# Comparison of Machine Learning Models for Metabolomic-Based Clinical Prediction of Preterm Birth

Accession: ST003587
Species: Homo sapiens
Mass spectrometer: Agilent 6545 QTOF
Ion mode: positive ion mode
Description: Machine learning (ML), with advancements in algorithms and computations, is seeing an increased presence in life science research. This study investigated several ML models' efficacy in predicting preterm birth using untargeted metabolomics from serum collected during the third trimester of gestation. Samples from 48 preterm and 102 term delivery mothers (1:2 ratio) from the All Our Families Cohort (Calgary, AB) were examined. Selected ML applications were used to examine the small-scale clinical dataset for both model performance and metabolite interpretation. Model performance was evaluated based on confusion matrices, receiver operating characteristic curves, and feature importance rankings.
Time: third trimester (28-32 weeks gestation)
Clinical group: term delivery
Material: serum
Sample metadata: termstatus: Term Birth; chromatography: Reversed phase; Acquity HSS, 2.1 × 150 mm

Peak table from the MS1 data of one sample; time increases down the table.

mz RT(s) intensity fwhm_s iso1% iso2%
345.166 508 6.2e2 10 - -
313.176 508 7.9e2 7 - -
505.333 508 4.3e3 10 22 -
316.320 508 8.5e2 4 - -
432.267 508 6.5e2 13 - -
437.192 509 2.2e3 4 23 -
349.161 509 8.1e2 5 - -
439.228 509 4.5e3 5 18 -
186.956 509 1.1e3 85 - -
272.294 509 1.5e3 4 - -
417.246 509 6.5e2 5 - -
337.161 510 9.7e2 5 - -
319.150 510 2.4e3 4 16 -
228.101 510 5.9e2 5 - -
171.138 511 8.4e2 4 - -
153.128 512 7.6e2 4 - -
209.153 512 3.5e3 4 15 -
231.135 512 2.1e3 4 - -
335.218 512 1.2e3 5 - -
332.314 512 1.1e3 4 - -
369.226 513 3.3e3 4 20 -
213.095 513 1.3e3 4 26 -
330.299 513 1.2e3 4 - -
306.203 513 1.0e3 4 - -
121.088 513 1.0e3 4 - -
233.608 513 8.8e2 4 - -
253.119 513 7.1e2 4 - -
456.351 513 6.2e2 11 - -
122.096 514 9.6e2 6 - -
223.130 514 6.9e2 14 - -
297.174 514 9.6e2 4 - -
303.155 514 1.1e3 8 - -
331.223 514 9.7e2 4 - -
615.380 514 7.3e2 11 - -
269.208 515 6.9e2 4 - -
142.976 515 1.0e3 128 - -
361.160 515 7.2e2 7 - -
305.208 515 6.6e2 14 - -
186.185 516 3.7e3 4 15 -
321.166 516 1.8e3 4 - -
96.960 516 7.3e2 83 - -
323.145 517 3.5e3 4 15 -
355.209 517 1.6e3 4 21 -
207.136 517 1.1e3 4 - -
61.007 517 7.9e2 18 - -
206.088 517 6.5e2 4 - -
347.181 517 2.4e3 4 18 -
390.247 517 8.6e2 4 43 -
209.117 517 6.0e2 4 - -
195.583 518 1.7e3 4 - -
308.124 518 1.5e3 4 29 -
355.147 518 8.7e2 4 - -
379.207 518 1.6e3 4 24 -
405.186 518 9.1e2 5 - -
277.140 518 1.6e3 5 16 -
286.143 518 1.1e3 4 - -
315.155 518 1.0e3 6 - -
469.286 518 7.7e2 12 - -
272.293 519 2.3e3 4 22 -
332.314 519 1.7e3 4 19 -
447.273 519 1.0e3 14 - -
348.988 520 3.4e3 5 - -
350.986 520 3.2e3 6 9 -
317.135 520 2.6e3 3 16 -
252.122 520 1.5e3 4 19 -
135.080 520 1.1e3 4 - -
407.202 520 1.0e3 5 - -
165.572 520 7.8e2 4 - -
251.163 520 3.7e3 4 16 -
329.003 520 1.2e3 5 - -
523.301 520 1.2e3 3 33 -
119.086 520 7.5e2 4 - -
417.223 520 7.2e2 4 - -
107.085 520 6.5e2 4 - -
289.176 520 2.2e3 4 - -
98.984 520 1.3e3 5 - -
261.145 520 1.2e3 5 - -
327.006 520 1.1e3 6 - -
212.200 520 7.5e2 4 - -
365.192 520 6.8e2 6 - -
325.197 521 1.7e3 5 22 -
352.983 521 8.9e2 6 - -
269.171 521 2.3e3 4 - -
373.254 521 2.1e3 5 - -
339.213 521 1.2e3 4 22 -
571.354 521 8.0e2 12 65 -
255.194 521 6.1e2 6 - -
491.298 521 6.1e2 13 - -
425.762 521 5.9e2 11 - -
184.591 522 1.0e3 4 - -
316.187 522 7.0e2 6 - -
164.077 522 6.3e2 4 - -
345.202 522 3.3e3 5 20 -
257.174 522 1.1e3 4 - -
271.189 522 9.0e2 4 - -
334.258 523 1.3e3 4 - -
200.106 523 1.0e3 4 - -
330.299 523 2.9e3 5 22 -
343.246 523 2.3e3 3 18 -
361.257 523 2.2e3 4 22 -
